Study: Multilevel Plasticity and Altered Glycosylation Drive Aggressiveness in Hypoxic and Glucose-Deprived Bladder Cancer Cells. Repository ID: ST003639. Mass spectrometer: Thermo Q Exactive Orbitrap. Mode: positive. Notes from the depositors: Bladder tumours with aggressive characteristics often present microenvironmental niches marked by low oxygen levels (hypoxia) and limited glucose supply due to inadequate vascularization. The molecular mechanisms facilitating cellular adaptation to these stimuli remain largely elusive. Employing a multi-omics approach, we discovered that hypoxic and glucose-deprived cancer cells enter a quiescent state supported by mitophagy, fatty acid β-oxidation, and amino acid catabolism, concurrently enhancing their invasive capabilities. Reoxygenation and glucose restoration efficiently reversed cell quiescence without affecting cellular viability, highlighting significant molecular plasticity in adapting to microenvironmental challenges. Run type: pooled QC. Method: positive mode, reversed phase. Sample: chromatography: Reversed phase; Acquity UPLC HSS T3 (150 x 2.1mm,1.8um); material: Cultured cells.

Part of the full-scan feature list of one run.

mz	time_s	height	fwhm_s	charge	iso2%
120.0281	2	7.4e4	2	-	-
113.9704	2	7.1e4	20	-	-
139.0186	2	7.7e4	33	-	-
141.9825	6	6.4e4	19	-	-
392.2872	6	6.2e4	14	-	-
162.9736	6	5.9e4	7	-	-
327.9182	9	7.3e4	10	-	-
109.0110	10	6.7e4	40	-	-
173.0135	10	6.5e4	19	-	-
294.8625	11	6.7e4	10	-	-
120.0193	11	6.5e4	22	-	-
74.5313	13	6.5e4	11	-	-
116.9722	13	5.6e4	11	-	-
136.0382	14	1.3e5	16	-	-
113.9766	14	1.3e5	10	-	-
229.0394	14	5.2e4	13	-	-
122.0281	15	6.8e4	15	-	-
99.0142	16	3.8e5	10	-	-
141.9540	16	7.5e4	28	-	-
80.0252	16	6.7e4	28	-	-
106.0084	16	5.6e4	10	-	-
138.0280	18	9.1e4	38	-	-
158.0123	18	6.3e4	12	-	-
168.1243	18	6.3e4	17	-	-
111.0395	19	7.2e4	18	-	-
242.0345	19	7.1e4	33	-	-
219.1127	19	6.3e4	28	-	-
139.0207	20	8.5e4	37	-	-
182.0289	21	6.5e4	24	-	-
90.0919	21	6.3e4	24	-	-
116.9722	24	6.8e4	9	-	-
193.9300	24	6.2e4	23	-	-
115.5389	25	6.4e4	27	-	-
325.9203	25	5.9e4	15	-	-
232.0138	25	5.8e4	20	-	-
98.4865	25	5.4e4	9	-	-
259.0499	28	7.2e4	13	-	-
119.0495	28	6.2e4	22	-	-
294.8628	28	6.0e4	13	-	-
113.9511	29	9.9e4	11	-	-
211.1691	29	6.7e4	13	-	-
136.0172	30	1.3e5	27	-	-
199.0128	30	6.8e4	9	-	-
179.0719	30	6.8e4	19	-	-
183.1379	30	6.6e4	24	-	-
160.9725	32	8.4e4	19	-	-
186.0085	32	6.9e4	37	-	-
169.9897	32	6.0e4	6	-	-
141.9645	33	1.7e5	37	-	-
98.5158	33	7.0e4	15	-	-
182.9918	33	6.6e4	32	-	-
175.1117	33	6.1e4	12	-	-
237.1162	33	5.7e4	13	-	-
293.1188	34	1.4e5	8	-	-
113.9323	34	1.3e5	12	-	-
109.0227	34	1.0e5	22	-	-
90.0090	36	2.2e5	15	-	-
136.0646	36	2.1e5	18	-	-
136.0163	36	2.0e5	42	-	-
113.9972	36	1.8e5	24	-	-
142.0045	36	9.7e4	18	-	-
172.1120	36	6.1e4	20	-	-
85.0892	37	1.7e5	9	-	-
93.6024	37	1.5e5	9	-	-
147.1624	37	1.3e5	8	-	-
141.9826	37	7.3e4	10	-	-
143.1431	37	6.9e4	8	-	-
105.9555	37	6.1e4	9	-	-
134.0895	37	5.0e4	14	-	-
135.9803	38	1.8e5	12	-	-
296.9650	38	1.2e5	5	-	-
172.9931	38	6.2e4	15	-	-
83.0394	39	3.9e5	5	-	-
153.9484	39	3.3e5	6	-	-
215.9933	39	3.0e5	6	-	-
239.9663	39	3.0e5	6	-	-
142.0349	39	2.9e5	6	-	-
84.0120	39	2.9e5	8	-	-
190.9792	39	2.8e5	6	-	-
72.0815	39	2.8e5	8	-	-
124.0245	39	2.8e5	6	-	-
89.1079	39	2.7e5	6	-	-
74.0329	39	2.3e5	5	-	-
201.0607	39	2.3e5	8	-	-
223.9887	39	2.3e5	6	-	-
168.0253	39	2.2e5	5	-	-
74.5313	39	2.2e5	8	-	-
83.0152	39	2.1e5	6	-	-
95.0444	39	2.1e5	6	-	-
192.9763	39	1.8e5	6	-	-
216.9506	39	1.8e5	5	-	-
165.0509	39	1.7e5	5	-	-
141.0508	39	1.6e5	6	-	-
94.5460	39	1.6e5	6	-	-
343.1442	39	1.6e5	5	-	-
118.0351	39	1.5e5	6	-	-
105.9633	39	1.5e5	6	-	-
105.0037	39	1.5e5	5	-	-
221.9306	39	1.3e5	5	-	-
145.0094	39	1.3e5	6	-	-
167.9633	39	1.3e5	5	-	-
91.0453	39	1.2e5	5	-	-
86.9933	39	1.0e5	5	-	-
232.9228	39	8.0e4	5	-	-
136.0836	39	7.3e4	39	-	-
189.1345	41	1.6e5	8	-	-
121.9581	41	1.5e5	5	-	-
117.1025	41	9.0e4	30	-	-
189.1729	42	6.8e4	5	-	-
191.0766	43	3.9e5	5	-	-
196.9613	43	3.7e5	4	-	-
199.1304	43	3.1e5	5	-	-
169.0947	43	3.0e5	5	-	-
168.9664	43	2.5e5	4	-	-
236.9068	43	2.3e5	5	-	-
110.0716	43	1.8e5	5	-	-
197.0784	43	1.4e5	5	-	-
245.0782	43	1.1e5	5	-	-
215.1252	43	1.1e5	5	-	-
225.1096	43	9.8e4	5	-	-
273.1670	43	8.1e4	27	-	-
101.0036	45	3.9e5	7	-	-
129.0524	45	3.1e5	8	-	-
191.1041	45	2.8e5	5	-	-
139.0733	45	2.6e5	8	-	-
125.0211	45	2.4e5	5	-	-
237.1459	45	2.4e5	7	-	-
197.1009	45	2.3e5	7	-	-
171.0992	45	2.3e5	8	-	-
111.0533	45	2.1e5	5	-	-
257.0419	45	2.1e5	5	-	-
183.0628	45	2.0e5	5	-	-
209.1147	45	1.7e5	5	-	-
150.0889	45	1.5e5	5	-	-
320.8680	45	1.4e5	4	-	-
164.1045	45	1.2e5	5	-	-
178.0587	45	1.2e5	7	-	-
309.2033	45	1.1e5	5	-	-
143.0679	45	1.1e5	5	-	-
271.1877	45	9.4e4	5	-	-
533.4537	46	2.7e5	5	-	-
233.0209	46	2.3e5	5	-	-
166.9163	46	1.1e5	6	-	-
177.0246	47	3.3e5	4	-	-
265.1115	47	2.9e5	9	-	-
196.8778	47	2.6e5	5	-	-
104.0951	47	2.4e5	6	-	-
104.1021	47	1.5e5	5	-	-
122.0715	47	9.6e4	7	-	-
260.1966	47	7.4e4	7	-	-
82.9455	49	3.9e5	4	-	-
155.0426	49	3.8e5	5	-	-
80.0499	49	3.2e5	4	-	-
326.0138	49	2.8e5	5	-	-
133.0605	49	2.8e5	9	-	-
106.0502	49	2.2e5	8	-	-
104.1123	49	1.9e5	5	-	-
399.1442	49	1.1e5	6	-	-
274.9901	49	1.1e5	8	-	-
87.0447	50	3.5e5	59	-	-
102.0554	50	3.4e5	8	-	-
158.9220	50	3.1e5	9	-	-
262.8972	50	2.6e5	8	-	-
262.9066	50	2.3e5	6	-	-
284.8790	50	2.2e5	5	-	-
113.0001	50	2.0e5	8	-	-
326.0042	50	1.7e5	8	-	-
88.0399	50	1.7e5	9	-	-
95.0861	50	1.5e5	97	-	-
278.8711	50	1.4e5	9	-	-
324.0588	50	1.3e5	5	-	-
278.8803	50	1.1e5	5	-	-
138.0280	50	6.0e4	9	-	-
201.9275	51	1.8e5	10	-	-
205.1951	51	1.5e5	381	-	-
210.9326	51	1.2e5	8	-	-
300.8435	51	1.0e5	9	-	-
141.1273	51	1.0e5	87	-	-
97.0289	51	9.8e4	12	-	-
140.1150	51	8.0e4	39	-	-
131.1180	52	3.7e5	5	-	-
112.0509	52	3.5e5	6	-	-
325.0428	52	3.0e5	4	-	-
386.0466	52	2.7e5	4	-	-
277.1028	52	2.0e5	4	-	-
144.1019	52	1.9e5	9	-	-
170.1175	52	1.8e5	5	-	-
135.1170	52	1.5e5	76	-	-
136.0382	52	1.1e5	26	-	-
110.0605	52	6.8e4	17	-	-
115.0757	54	3.9e5	72	-	-
252.1089	54	3.7e5	6	-	-
217.1045	54	3.5e5	8	-	-
132.0718	54	3.3e5	9	-	-
140.0107	54	1.3e5	9	-	-
251.8883	54	6.9e4	8	-	-
128.1436	55	3.6e5	5	-	-
136.1121	55	3.2e5	9	-	-
262.8877	55	2.3e5	12	-	-
113.0601	55	1.9e5	414	-	-
